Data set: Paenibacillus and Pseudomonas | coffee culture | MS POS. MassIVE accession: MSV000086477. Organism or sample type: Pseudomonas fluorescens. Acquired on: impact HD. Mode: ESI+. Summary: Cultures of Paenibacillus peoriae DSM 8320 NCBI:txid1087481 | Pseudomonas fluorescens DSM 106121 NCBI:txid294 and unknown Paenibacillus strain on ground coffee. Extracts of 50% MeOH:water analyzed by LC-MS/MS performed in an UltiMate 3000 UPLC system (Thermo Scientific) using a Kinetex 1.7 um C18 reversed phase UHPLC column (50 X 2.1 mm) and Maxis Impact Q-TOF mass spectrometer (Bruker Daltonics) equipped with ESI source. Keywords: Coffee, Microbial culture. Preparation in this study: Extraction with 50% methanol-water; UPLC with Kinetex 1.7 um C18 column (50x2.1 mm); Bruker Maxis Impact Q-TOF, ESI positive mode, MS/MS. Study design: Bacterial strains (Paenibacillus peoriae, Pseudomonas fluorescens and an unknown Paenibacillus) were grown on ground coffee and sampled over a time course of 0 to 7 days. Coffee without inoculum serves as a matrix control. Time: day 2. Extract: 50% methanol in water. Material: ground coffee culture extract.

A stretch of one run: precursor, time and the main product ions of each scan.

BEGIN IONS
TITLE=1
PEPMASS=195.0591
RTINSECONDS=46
195.0591 304
139.0325 63
138.0287 999
123.0023 152
110.0284 230
108.9970 45
83.0112 65
END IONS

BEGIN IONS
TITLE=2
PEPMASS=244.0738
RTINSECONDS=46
244.0744 999
225.1347 40
141.0653 69
134.0220 66
126.0145 64
124.0073 81
123.0038 990
122.0198 238
109.0054 90
108.0015 935
84.0316 43
END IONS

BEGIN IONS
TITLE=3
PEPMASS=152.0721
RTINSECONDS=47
152.0727 159
150.0554 500
150.0187 50
139.0270 122
137.0453 88
136.0356 63
136.0014 109
135.0287 89
134.0223 256
126.0153 94
124.0354 181
123.0271 138
122.0196 230
121.0478 51
120.0384 50
111.0243 55
110.0172 251
109.0088 234
108.0021 120
106.0209 80
95.9984 999
94.0186 113
93.9833 63
93.0110 50
80.9839 140
79.9999 42
END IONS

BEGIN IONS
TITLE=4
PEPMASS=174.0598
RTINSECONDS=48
174.0599 999
146.0602 92
145.0491 51
144.0443 426
132.0417 87
131.0342 119
130.0261 86
125.0070 85
115.0123 23
107.0295 175
94.0185 40
93.0103 34
92.0032 37
80.9843 102
END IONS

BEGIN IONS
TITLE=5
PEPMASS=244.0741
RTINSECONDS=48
244.0743 985
225.1339 50
141.0656 52
134.0216 93
126.0156 114
124.0076 66
123.0039 999
122.0192 244
109.0064 69
108.0011 961
END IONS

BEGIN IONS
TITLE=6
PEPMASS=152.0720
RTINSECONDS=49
152.0718 177
150.0562 597
139.0258 133
137.0459 66
136.0368 47
136.0014 199
135.0292 122
134.0219 225
126.0148 99
124.0350 151
123.0269 87
122.0195 183
120.0421 46
110.0162 221
109.0095 221
108.0342 44
108.0019 144
107.0242 45
106.0213 48
97.0026 50
95.9982 999
94.0183 67
93.9831 71
93.0122 104
80.9832 94
80.0001 71
END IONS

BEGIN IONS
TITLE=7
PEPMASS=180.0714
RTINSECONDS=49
180.0717 999
178.0914 774
178.0560 535
163.0050 383
162.0576 274
160.0421 220
152.0362 215
150.0569 206
148.0391 259
147.0312 436
136.0371 548
135.0068 562
134.0572 245
134.0210 505
133.0138 571
132.0420 388
123.0274 655
122.0199 807
120.0387 432
120.0031 215
116.9919 252
109.0080 469
108.0371 284
108.0010 334
107.0289 529
106.0214 231
88.9913 351
80.9841 204
END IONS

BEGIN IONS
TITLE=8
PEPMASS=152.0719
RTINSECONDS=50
152.0707 190
150.0565 959
150.0203 135
139.0245 98
137.0442 124
136.0012 393
135.0633 102
135.0281 141
134.0214 399
126.0152 118
125.0373 72
124.0359 188
123.0272 88
122.0195 323
120.0026 81
111.0243 73
110.0168 289
109.0080 214
108.0362 139
108.0019 123
107.0233 81
106.0238 82
95.9978 999
94.0173 118
93.9816 137
93.0102 176
80.9856 158
79.9985 85
END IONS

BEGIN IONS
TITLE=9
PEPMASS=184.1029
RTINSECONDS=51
184.1036 873
182.1264 182
182.0850 104
182.0520 269
169.0439 108
166.0552 126
164.0350 173
160.0416 106
146.0275 132
145.0360 104
140.1057 365
139.0341 185
138.0533 139
137.0226 152
136.0378 356
135.0523 112
124.0015 120
122.0547 137
122.0213 331
118.9783 123
108.0366 110
108.0030 109
104.0630 812
95.0040 254
94.9665 145
91.0060 104
83.9939 101
80.9843 999
END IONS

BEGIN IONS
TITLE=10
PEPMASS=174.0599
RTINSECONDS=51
174.0599 999
148.0401 45
146.0604 79
145.0486 51
144.0443 459
132.0420 76
131.0338 140
130.0263 92
125.0071 96
115.0130 30
107.0293 170
106.0224 20
94.0182 32
93.0099 34
92.0030 33
80.9843 92
END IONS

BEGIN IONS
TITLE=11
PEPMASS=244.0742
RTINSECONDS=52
244.0745 960
134.0222 84
126.0156 87
124.0072 65
123.0039 999
122.0194 261
109.0057 99
108.0013 931
END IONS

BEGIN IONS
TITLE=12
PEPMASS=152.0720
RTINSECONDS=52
152.0715 271
150.0565 999
139.0257 244
137.0441 215
136.0612 92
136.0378 211
135.9994 225
135.0518 107
135.0276 168
134.0575 120
134.0212 317
133.0106 93
126.0163 316
124.0357 231
123.0266 255
122.0187 408
117.0168 214
110.0412 100
110.0173 259
109.0087 301
108.0364 101
108.0016 194
106.0213 245
95.9982 897
94.0184 186
93.0114 159
92.0024 107
80.9842 174
END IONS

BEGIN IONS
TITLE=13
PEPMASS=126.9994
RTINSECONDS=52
126.9995 999
108.9838 96
80.9826 38
END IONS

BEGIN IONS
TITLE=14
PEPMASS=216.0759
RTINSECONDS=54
216.0761 999
201.0139 224
200.0614 107
190.0566 97
178.0186 101
174.0573 76
173.0760 119
172.0407 91
171.0602 102
162.0591 76
158.0619 95
154.0312 89
150.9341 150
148.0390 90
145.0437 78
144.0442 152
132.9196 142
132.0435 133
123.0026 87
121.0241 616
120.0399 143
108.0016 123
107.0295 123
103.0094 240
98.9307 170
95.9983 116
93.0230 118
91.0070 181
END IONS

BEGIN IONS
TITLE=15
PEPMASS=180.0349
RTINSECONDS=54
180.0356 152
178.0918 530
178.0550 444
163.0065 593
162.0588 230
162.0226 148
160.0429 123
150.0549 335
147.0317 204
146.0238 145
144.9931 275
138.0276 265
136.0393 382
135.0063 999
134.0210 476
133.0129 180
132.0401 295
123.0282 358
122.0186 418
120.0403 303
116.9927 531
109.0090 154
108.0355 236
108.0005 191
107.0291 510
107.0067 172
94.0173 131
88.9912 662
END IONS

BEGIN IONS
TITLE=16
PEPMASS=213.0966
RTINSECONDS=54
213.0964 167
211.0891 134
201.0154 124
200.0408 127
195.0834 153
177.0710 803
166.0536 191
165.0724 281
154.0267 118
152.0353 199
151.0526 268
150.9333 125
149.0712 797
147.0561 557
139.0492 178
136.0595 125
136.0378 120
135.0535 999
133.0367 162
126.0152 241
123.0503 696
122.0437 584
121.0286 572
120.0398 137
109.0312 118
107.0272 130
103.0109 127
95.9988 126
END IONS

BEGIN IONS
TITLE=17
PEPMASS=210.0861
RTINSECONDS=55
210.0857 999
208.1060 359
208.0734 184
192.0734 379
190.0574 228
177.0716 227
166.0578 183
165.0756 234
164.0735 731
164.0367 325
162.0588 257
150.0567 210
149.0715 401
149.0480 295
148.0398 486
147.0307 210
146.0263 250
137.0436 220
136.0371 301
135.0525 416
134.0224 310
133.0136 182
128.0316 462
123.0510 251
122.0454 321
122.0185 320
120.0401 199
95.9984 284
END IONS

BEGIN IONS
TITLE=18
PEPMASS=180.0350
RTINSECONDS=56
178.0907 860
178.0556 540
163.0055 522
162.0583 345
160.0441 255
150.0205 250
148.0381 249
147.0311 515
144.9910 214
137.0346 335
136.0383 341
135.0545 217
135.0068 999
134.0231 565
133.0377 314
132.0428 675
123.0269 448
122.0199 673
120.0394 699
116.9930 376
109.0328 228
108.0365 246
108.0010 249
107.0290 782
106.0215 326
91.0083 275
88.9910 485
79.0037 237
END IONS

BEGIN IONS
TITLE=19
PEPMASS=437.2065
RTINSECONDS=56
437.2059 272
435.2140 87
435.1725 91
434.1771 140
391.1959 69
282.1223 47
262.0503 43
244.0739 54
227.0912 118
212.0834 57
211.0808 632
204.0383 72
195.0588 359
192.0457 47
181.0770 64
180.0350 50
169.0648 130
163.0068 292
157.0447 94
156.0428 999
155.0589 162
141.0653 240
138.0282 49
135.0056 43
111.0296 86
111.0010 53
110.0286 951
80.9840 46
END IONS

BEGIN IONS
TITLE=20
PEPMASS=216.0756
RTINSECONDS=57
216.0769 593
200.0632 81
200.0421 87
178.0202 77
174.0565 102
172.0794 71
172.0426 165
170.0641 75
162.0582 83
158.0624 103
150.9356 126
148.0395 75
147.0301 92
145.0516 75
144.0450 115
132.9191 131
132.0421 86
123.0050 70
122.0236 82
121.0469 105
121.0240 999
120.0390 197
107.0297 104
103.0102 476
98.9304 121
95.9979 127
93.0231 120
91.0075 142
END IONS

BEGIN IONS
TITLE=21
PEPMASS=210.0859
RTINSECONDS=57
210.0865 904
208.1057 360
208.0722 234
192.0734 336
166.0573 309
164.0743 999
164.0369 287
162.0569 346
152.0359 186
150.0557 334
150.0190 221
149.0716 266
149.0470 261
148.0403 453
147.0332 250
146.0230 321
136.0383 431
135.0525 244
134.0223 190
133.0140 204
128.0309 521
126.0158 322
124.0352 211
123.0284 229
122.0203 286
108.0373 267
107.0295 225
95.9975 330
END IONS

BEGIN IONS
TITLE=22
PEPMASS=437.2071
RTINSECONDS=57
437.2037 207
435.1814 110
434.1726 143
391.2008 56
278.1167 51
274.0883 59
227.0880 114
212.0843 89
211.0808 732
204.0367 77
196.0659 59
195.0591 228
181.0791 85
180.0359 42
169.0649 53
163.0055 234
157.0446 62
156.0428 999
155.0584 114
141.0660 220
138.0301 62
136.0386 52
111.0314 83
110.0285 924
98.0508 59
END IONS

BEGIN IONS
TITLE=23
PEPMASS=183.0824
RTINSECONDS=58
181.0712 80
181.0430 121
165.0704 221
164.0743 103
147.0558 645
146.0503 154
145.0402 168
139.0393 75
138.0522 96
138.0173 80
137.0695 96
136.0390 89
135.0559 134
133.0355 217
132.0290 898
131.0202 112
124.0105 613
123.0240 76
122.0437 215
122.0213 134
121.0352 423
109.0331 999
108.0252 500
107.0172 103
105.0160 74
96.0195 85
91.0069 121
79.9990 82
END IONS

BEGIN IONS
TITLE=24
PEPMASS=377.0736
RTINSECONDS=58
377.0722 127
375.1802 246
375.1444 293
332.1393 107
242.0909 119
234.0529 110
221.0786 112
215.0284 147
202.0583 117
195.0878 117
195.0591 999
190.0554 139
188.0409 165
183.0853 124
181.0424 184
178.0545 112
176.0430 122
166.0229 143
163.0051 436
156.0423 216
152.0358 172
138.0279 247
137.0234 111
136.0255 147
135.0051 170
123.0034 122
110.0264 261
95.9994 183
END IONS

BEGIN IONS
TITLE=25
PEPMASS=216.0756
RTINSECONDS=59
216.0758 547
200.0430 78
190.0552 67
174.0622 88
172.0789 64
172.0441 85
164.0364 63
162.0591 97
158.0620 59
150.9332 76
148.0396 75
147.0315 66
146.0574 60
145.0523 59
144.0432 94
132.9196 91
132.0417 96
123.0045 96
122.0259 93
121.0454 90
121.0244 999
120.0402 170
116.9435 68
103.0099 421
98.9301 124
95.9989 188
93.0231 189
91.0079 215
END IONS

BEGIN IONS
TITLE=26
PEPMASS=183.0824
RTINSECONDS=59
183.0826 82
181.0725 99
181.0428 181
165.0698 372
147.0561 687
146.0462 104
145.0390 255
139.0356 94
137.0706 123
136.0358 78
135.0536 119
133.0359 260
132.0299 838
131.0219 195
125.0303 85
125.0084 146
124.0102 999
123.0035 87
122.0435 246
122.0186 123
121.0359 515
120.0385 95
110.0200 101
109.0331 929
108.0251 704
107.0169 243
95.0122 77
94.9661 104
END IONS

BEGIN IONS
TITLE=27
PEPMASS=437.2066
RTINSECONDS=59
437.2073 242
435.1793 98
435.1379 52
434.1746 121
434.1351 45
391.1990 51
260.0723 67
227.0901 105
212.0853 91
211.0814 662
204.0412 64
195.0581 265
192.0472 51
181.0762 78
181.0414 53
169.0660 108
163.0057 243
157.0461 55
156.0423 882
155.0583 167
141.0658 269
120.0405 47
111.0303 56
110.0285 999
END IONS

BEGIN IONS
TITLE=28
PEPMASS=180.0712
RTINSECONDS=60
180.0711 999
178.0920 302
178.0549 214
165.0700 135
162.0588 138
160.0417 136
147.0552 274
146.0222 170
145.0389 148
137.0351 195
136.0383 206
135.0519 119
135.0293 135
134.0222 459
133.0146 140
132.0302 365
124.0101 919
123.0259 162
122.0199 285
121.0359 239
120.0410 250
110.0178 391
109.0328 258
109.0095 429
108.0270 213
108.0018 197
107.0286 306
106.0214 129
END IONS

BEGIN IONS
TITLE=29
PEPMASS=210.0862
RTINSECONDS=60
210.0859 624
208.1061 773
192.0725 291
177.0722 360
166.0537 297
164.0744 999
151.0525 284
150.0564 553
149.0718 627
149.0484 333
148.0402 575
147.0568 582
147.0315 305
146.0247 271
138.0181 240
136.0374 600
135.0545 424
134.0214 388
128.0329 274
126.0154 398
123.0502 380
123.0274 270
122.0429 301
122.0198 574
121.0338 244
108.0377 232
108.0009 256
95.9981 754
END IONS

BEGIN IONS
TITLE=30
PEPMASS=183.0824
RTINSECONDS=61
181.0736 121
181.0421 220
165.0699 332
164.0408 80
147.0562 718
146.0471 179
145.0394 221
142.0261 67
136.0379 65
135.0530 127
135.0243 108
133.0356 226
132.0301 885
131.0219 211
125.0136 62
124.0108 999
123.0498 80
122.0411 182
122.0216 78
121.0350 519
110.0166 72
109.0332 880
108.0251 578
107.0163 154
98.9291 62
96.0106 100
94.9671 95
92.0035 90
END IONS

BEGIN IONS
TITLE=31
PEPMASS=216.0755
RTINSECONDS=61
216.0759 690
214.0617 114
200.0418 124
190.0565 151
176.0393 105
174.0590 124
172.0430 163
162.0589 130
160.0434 110
154.0300 107
150.9340 161
148.0400 107
147.0317 172
145.0499 104
144.0437 122
132.9214 167
132.0419 104
131.0326 102
123.0041 118
121.0243 999
120.0390 103
116.9443 134
108.0005 129
103.0104 303
98.9299 278
95.9984 146
93.0236 119
91.0077 159
END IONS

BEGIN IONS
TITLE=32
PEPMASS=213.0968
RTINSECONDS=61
213.0939 89
195.0862 156
177.0712 475
166.0542 74
165.0698 138
159.0579 134
151.0531 141
150.9353 72
150.0752 73
149.0713 999
148.0627 64
147.0560 420
139.0489 83
136.0610 62
135.0538 712
134.0450 251
133.0378 91
132.0317 123
123.0514 708
122.0434 296
121.0251 303
120.0290 123
119.0186 74
108.0242 57
107.0190 69
103.0096 159
93.0231 69
91.0078 134
END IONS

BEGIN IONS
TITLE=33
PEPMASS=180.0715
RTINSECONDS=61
180.0719 999
178.0923 261
178.0559 186
162.0570 121
150.0563 103
148.0394 116
147.0566 196
147.0316 157
146.0251 123
137.0411 129
136.0371 155
134.0218 539
133.0365 112
133.0144 177
132.0309 254
125.0124 150
124.0106 997
123.0279 122
122.0427 122
122.0202 148
121.0368 195
120.0390 172
110.0167 345
109.0328 253
109.0094 367
108.0261 182
107.0270 146
93.0107 106
END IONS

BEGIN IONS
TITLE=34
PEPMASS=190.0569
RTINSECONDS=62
190.0573 999
188.0798 76
188.0412 156
174.0577 52
172.0435 109
170.0293 51
164.0371 54
162.0574 222
160.0430 135
148.0389 94
147.0315 212
146.0600 68
146.0239 308
145.0387 60
144.0434 77
139.9966 79
136.0013 133
134.0211 97
133.0137 183
132.0417 110
128.0104 71
122.0189 48
121.9819 62
120.0401 59
120.0046 52
118.0247 55
111.9965 239
108.0017 94
END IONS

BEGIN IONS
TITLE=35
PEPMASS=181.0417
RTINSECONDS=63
181.0405 319
179.0864 104
165.0694 106
164.0372 74
147.0549 244
147.0321 83
145.0390 74
137.0350 98
135.0525 93
135.0050 72
134.0217 390
133.0376 336
132.0298 310
125.0280 70
125.0128 82
124.0104 999
122.0426 138
122.0198 82
121.0352 431
110.0165 128
109.0335 359
109.0084 181
108.0243 187
108.0016 78
107.0191 76
96.0102 140
91.0074 77
80.0000 78
END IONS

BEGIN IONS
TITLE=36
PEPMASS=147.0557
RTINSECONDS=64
147.0557 999
145.0391 180
133.0470 105
133.0140 142
132.0301 943
131.0215 447
121.0361 50
120.0390 64
120.0011 41
119.0248 38
118.0242 73
117.0155 82
109.0108 58
107.0291 77
106.0231 49
105.0036 42
104.0050 76
93.0098 46
91.0070 60
79.9998 87
79.0037 40
END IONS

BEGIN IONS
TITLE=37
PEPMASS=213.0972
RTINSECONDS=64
213.0970 93
195.0838 150
177.0712 547
165.0708 90
159.0571 112
151.0508 152
150.9327 95
150.0596 59
149.0714 999
148.0621 123
147.0558 528
144.0322 57
139.0490 119
136.0604 134
135.0538 921
134.0454 290
133.0363 130
132.9194 56
132.0299 91
126.0150 89
123.0517 760
122.0436 378
121.0303 128
120.0291 114
108.0247 160
107.0179 146
103.0109 59
95.0118 61
END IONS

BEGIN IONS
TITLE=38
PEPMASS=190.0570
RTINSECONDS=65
190.0572 999
188.0755 31
188.0401 58
175.0301 35
174.0573 39
172.0436 71
162.0580 264
162.0213 42
160.0421 79
148.0398 85
147.0321 194
146.0246 274
145.0377 39
144.0429 47
136.0012 45
134.0217 94
133.0143 118
132.0426 55
128.0109 26
123.0271 37
122.0202 49
120.0400 40
118.0240 38
117.0263 48
115.0128 31
111.9960 61
109.0080 31
108.0013 70
END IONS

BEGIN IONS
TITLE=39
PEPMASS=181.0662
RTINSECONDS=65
179.0882 46
163.0542 61
150.0424 44
147.0542 49
145.0406 63
135.0535 174
135.0261 72
134.0419 94
134.0215 215
133.0373 999
132.0296 83
125.0303 61
124.0104 280
122.0418 253
121.0355 836
109.0341 98
109.0088 55
108.0264 92
108.0014 46
107.0178 53
96.0084 51
END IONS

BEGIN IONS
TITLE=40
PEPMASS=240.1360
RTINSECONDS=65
240.1361 999
238.1209 231
225.1355 226
192.0736 610
170.9669 273
166.0899 200
164.0406 190
163.0055 684
152.0349 272
150.0580 297
150.0198 264
148.0385 200
146.0253 235
144.9930 184
137.0276 240
136.0372 208
135.0058 617
134.0218 280
126.0169 262
124.0733 240
123.0038 739
122.0191 255
121.0252 185
116.9438 261
108.0002 672
98.9301 369
98.0502 265
96.0340 252
END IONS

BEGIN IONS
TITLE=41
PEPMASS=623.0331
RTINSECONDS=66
623.0320 999
558.0150 310
541.0076 89
540.0038 903
477.9834 352
475.9878 181
455.9804 187
415.9610 141
413.9677 117
393.9601 192
353.9425 57
351.9471 60
331.9383 83
289.9258 44
163.0055 178
END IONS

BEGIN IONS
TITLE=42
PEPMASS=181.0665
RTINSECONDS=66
163.0541 44
150.0437 51
145.0404 46
135.0539 198
134.0415 74
134.0219 81
133.0377 999
132.0293 47
125.0313 46
124.0114 88
122.0425 262
121.0355 815
109.0334 59
108.0247 81
107.0174 64
END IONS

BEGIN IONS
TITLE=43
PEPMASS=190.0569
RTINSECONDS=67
190.0572 999
188.0779 39
188.0414 41
175.0325 38
174.0561 36
172.0436 39
163.0638 37
162.0576 265
161.0481 29
160.0429 107
150.0202 26
148.0397 81
147.0316 161
146.0534 40
146.0237 237
145.0366 47
144.0440 59
134.0571 29
134.0228 78
133.0147 88
132.0410 30
122.0205 32
120.0400 41
118.0232 41
110.0181 44
108.0017 54
91.0073 30
80.9831 45
END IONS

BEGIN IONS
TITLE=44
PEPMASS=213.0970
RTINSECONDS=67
213.0964 123
195.0869 88
177.0717 584
166.0521 104
165.0696 130
159.0572 104
151.0521 242
150.9343 163
150.0573 147
149.0726 965
148.0628 117
147.0552 633
144.0395 95
139.0486 158
136.0576 158
135.0534 999
134.0456 242
133.0371 137
132.9211 153
132.0296 182
126.0135 145
123.0509 679
122.0439 330
121.0272 174
120.0278 112
108.0233 123
107.0177 169
80.9847 134
END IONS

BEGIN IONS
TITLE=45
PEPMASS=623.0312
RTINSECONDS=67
623.0321 999
620.2292 44
558.0125 302
541.0061 92
540.0020 779
478.9794 44
477.9827 291
475.9857 173
455.9805 150
415.9630 123
413.9667 142
393.9612 137
351.9485 59
331.9400 84
195.0590 53
163.0056 140
END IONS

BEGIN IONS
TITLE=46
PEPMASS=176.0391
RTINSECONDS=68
176.0395 328
174.0599 999
173.0517 77
159.0334 69
158.0271 54
148.0398 429
147.0331 132
146.0603 193
146.0245 198
145.0500 52
144.0447 364
134.0204 143
133.0379 58
133.0143 444
132.0409 199
132.0067 55
131.0338 281
130.0266 298
126.0154 152
125.0064 80
120.0404 64
120.0038 54
118.0239 63
117.0152 57
108.0010 377
107.0300 209
80.9838 244
80.0000 115
END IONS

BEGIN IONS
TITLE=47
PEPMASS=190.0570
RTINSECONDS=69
190.0571 999
188.0416 60
175.0313 45
173.0758 41
173.0409 51
172.0428 95
162.0585 198
162.0214 48
161.0463 44
160.0773 42
160.0426 123
148.0387 84
147.0313 234
146.0236 257
145.0401 63
144.0445 83
134.0224 103
133.0134 111
130.0262 49
123.0283 52
122.0204 103
120.0397 66
118.0225 62
110.0184 81
109.0089 59
108.0008 111
91.0079 44
80.9842 79
END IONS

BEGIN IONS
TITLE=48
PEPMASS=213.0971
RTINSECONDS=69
177.0718 630
166.0579 165
165.0726 231
158.0269 167
152.0340 204
151.0546 201
151.0260 153
150.9336 389
150.0553 195
150.0219 298
149.0715 867
148.0405 209
147.0549 404
144.0409 150
139.0482 280
135.0532 999
134.0458 275
133.0381 173
132.9197 329
132.0330 165
123.0513 724
122.0438 276
122.0223 147
121.0243 315
120.0361 163
108.0241 177
107.0155 146
80.9841 377
END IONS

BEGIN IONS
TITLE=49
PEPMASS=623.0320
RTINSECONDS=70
623.0332 999
559.0182 45
558.0127 316
541.0043 94
540.0028 884
477.9829 354
475.9864 173
457.9746 53
455.9803 152
415.9635 148
413.9679 119
395.9553 46
393.9590 167
353.9449 49
351.9484 57
331.9386 95
289.9268 50
163.0049 125
END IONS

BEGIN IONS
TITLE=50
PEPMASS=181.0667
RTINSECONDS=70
150.0436 42
145.0396 41
135.0536 186
134.0421 71
133.0378 999
122.0429 270
121.0355 816
109.0329 55
108.0254 74
107.0168 58
END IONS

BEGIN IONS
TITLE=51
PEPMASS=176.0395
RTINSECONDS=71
176.0388 236
174.0603 999
173.0520 62
160.0387 57
159.0557 51
159.0328 84
148.0399 334
147.0309 90
146.0603 134
146.0237 180
145.0488 66
144.0441 234
134.0207 97
133.0356 57
133.0141 480
132.0412 179
131.0335 193
130.0267 272
126.0156 116
125.0081 79
120.0407 66
120.0033 61
118.0235 61
108.0015 290
107.0298 128
105.0128 52
80.9841 230
79.9995 98
END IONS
